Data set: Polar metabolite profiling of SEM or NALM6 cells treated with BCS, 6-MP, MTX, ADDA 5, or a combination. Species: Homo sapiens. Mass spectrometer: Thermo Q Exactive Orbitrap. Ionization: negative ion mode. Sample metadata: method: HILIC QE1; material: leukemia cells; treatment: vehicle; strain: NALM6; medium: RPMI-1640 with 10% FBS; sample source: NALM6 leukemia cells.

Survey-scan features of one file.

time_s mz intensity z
631 85.030 4.9e5 -
631 185.009 4.7e5 -
631 209.019 4.5e5 -
633 306.986 4.8e6 1
633 393.013 3.9e6 -
633 106.996 3.8e6 1
633 351.038 3.1e6 1
633 407.028 2.6e6 1
633 127.999 2.2e6 -
633 379.033 2.0e6 1
633 527.958 1.8e6 1
633 437.019 1.8e6 -
633 426.022 1.7e6 1
633 335.017 1.6e6 1
633 456.994 1.5e6 -
633 307.048 1.3e6 1
633 228.997 1.2e6 1
633 279.053 1.2e6 1
633 426.955 1.2e6 1
633 136.040 1.2e6 -
633 201.052 1.1e6 -
633 425.039 1.0e6 -
633 578.961 9.3e5 1
633 565.049 9.2e5 1
633 135.026 9.0e5 -
633 404.028 8.9e5 -
633 366.971 8.9e5 -
633 549.970 8.9e5 1
633 406.032 8.3e5 -
633 350.042 7.1e5 -
633 255.233 7.0e5 -
633 365.084 7.0e5 1
633 332.063 5.8e5 -
633 341.073 5.8e5 -
633 576.031 5.7e5 -
633 364.991 5.6e5 1
633 372.004 5.5e5 1
633 310.989 5.5e5 -
633 402.996 5.4e5 -
633 135.037 5.3e5 -
633 317.016 5.2e5 -
633 261.949 5.0e5 -
633 156.030 4.9e5 -
633 391.033 4.6e5 -
633 602.989 4.5e5 -
633 259.985 4.5e5 -
633 192.964 4.5e5 -
633 338.074 4.5e5 -
641 145.014 5.1e6 1
641 129.019 5.0e6 -
641 175.025 4.9e6 -
641 147.030 3.7e6 -
641 127.004 2.8e6 1
641 334.011 2.3e6 1
641 127.999 2.1e6 -
641 306.986 2.0e6 -
641 106.996 1.8e6 -
641 138.020 1.8e6 -
641 404.029 1.5e6 1
641 110.025 1.2e6 -
641 123.999 1.2e6 -
641 115.004 1.1e6 -
641 99.009 1.1e6 -
641 257.982 9.3e5 -
641 407.028 9.1e5 -
641 351.038 8.1e5 -
641 246.991 7.6e5 1
641 126.020 7.1e5 -
641 142.999 5.6e5 -
641 179.056 5.5e5 -
641 366.971 5.3e5 -
641 263.022 5.2e5 -
641 228.997 5.1e5 -
641 255.233 4.8e5 1
641 261.949 4.8e5 -
641 166.015 4.8e5 -
646 422.040 1.1e6 -
646 165.041 7.1e5 -
647 118.999 4.3e6 -
647 207.015 2.5e6 -
647 188.020 5.4e5 -
651 337.023 6.6e5 -
651 335.017 4.7e5 -
656 425.039 6.3e6 1
656 128.035 6.1e6 1
656 427.054 5.9e6 1
656 88.988 2.9e6 -
656 182.010 2.1e6 1
656 138.020 2.1e6 -
656 424.043 1.6e6 -
656 426.058 1.5e6 -
656 306.986 1.4e6 -
656 174.017 1.1e6 -
656 362.085 1.1e6 1
656 127.999 1.1e6 -
656 424.055 9.3e5 -
656 406.044 8.3e5 1
656 257.982 8.2e5 -
656 517.998 7.6e5 -
656 134.047 7.3e5 -
656 505.989 7.1e5 -
656 366.971 6.8e5 -
656 255.233 5.8e5 1
656 313.005 5.2e5 1
656 383.017 4.9e5 1
656 267.036 4.5e5 1
657 578.960 1.3e6 -
657 220.940 4.3e6 -
657 304.996 3.2e6 -
657 118.999 2.7e6 -
657 306.016 2.0e6 -
657 207.015 1.4e6 -
657 304.000 7.6e5 -
657 263.022 5.7e5 -
657 233.011 5.3e5 -
660 278.016 5.7e5 -
662 94.981 3.0e6 -
662 145.014 2.9e6 -
662 127.004 2.4e6 1
662 202.942 1.6e6 -
662 132.995 7.5e5 -
662 126.020 5.9e5 -
662 122.025 5.5e5 -
662 296.026 5.3e5 -
662 204.980 5.2e5 -
662 160.918 4.6e5 -
664 175.025 5.2e6 1
664 304.996 4.7e6 -
664 306.016 4.3e6 -
664 578.961 2.9e6 1
664 115.004 1.9e6 -
664 106.996 1.9e6 1
664 213.982 1.7e6 1
664 322.972 1.7e6 1
664 263.022 1.6e6 1
664 169.992 1.6e6 -
664 362.085 1.3e6 -
664 174.017 1.2e6 -
664 103.004 1.2e6 -
664 123.999 1.2e6 -
664 233.011 1.2e6 1
664 304.000 1.2e6 -
664 517.998 1.1e6 -
664 226.932 1.1e6 -
664 154.948 1.0e6 -
664 289.001 1.0e6 1
664 245.011 9.4e5 1
664 299.917 9.0e5 1
664 257.982 8.8e5 -
664 75.009 8.4e5 -
664 221.939 6.7e5 -
664 313.005 6.4e5 -
664 290.949 6.3e5 1
664 366.971 6.2e5 1
664 300.914 6.2e5 -
664 505.989 6.2e5 -
664 201.052 6.1e5 -
664 149.954 6.1e5 -
664 235.027 5.8e5 -
664 109.041 5.8e5 -
664 336.058 5.7e5 1
664 546.989 5.6e5 1
664 170.010 5.5e5 -
664 424.055 5.5e5 -
664 155.000 5.5e5 -
664 335.063 5.4e5 -
664 128.968 5.3e5 -
664 304.012 5.2e5 1
664 103.920 5.2e5 -
664 340.982 4.9e5 -
664 320.991 4.9e5 -
664 242.031 4.6e5 -
664 383.018 4.6e5 -
665 154.015 5.9e6 1
665 286.002 4.6e5 1
674 204.999 5.6e6 1
674 90.992 8.1e5 -
674 110.970 7.5e5 -
674 278.016 6.4e5 1
674 296.027 5.2e5 -
674 200.966 5.2e5 -
674 166.975 5.2e5 -
675 307.012 5.1e6 1
675 148.955 4.8e6 -
675 105.019 2.9e6 -
675 306.986 2.4e6 1
675 306.016 1.3e6 -
675 578.961 1.0e6 -
675 304.996 9.2e5 -
675 289.001 8.9e5 -
675 335.063 8.0e5 1
675 366.971 6.5e5 1
675 517.998 6.2e5 -
675 210.973 5.9e5 -
675 304.012 5.8e5 -
675 255.233 4.9e5 -
675 109.041 4.7e5 -
677 147.030 5.8e6 1
677 129.020 5.5e6 -
677 111.009 2.6e6 -
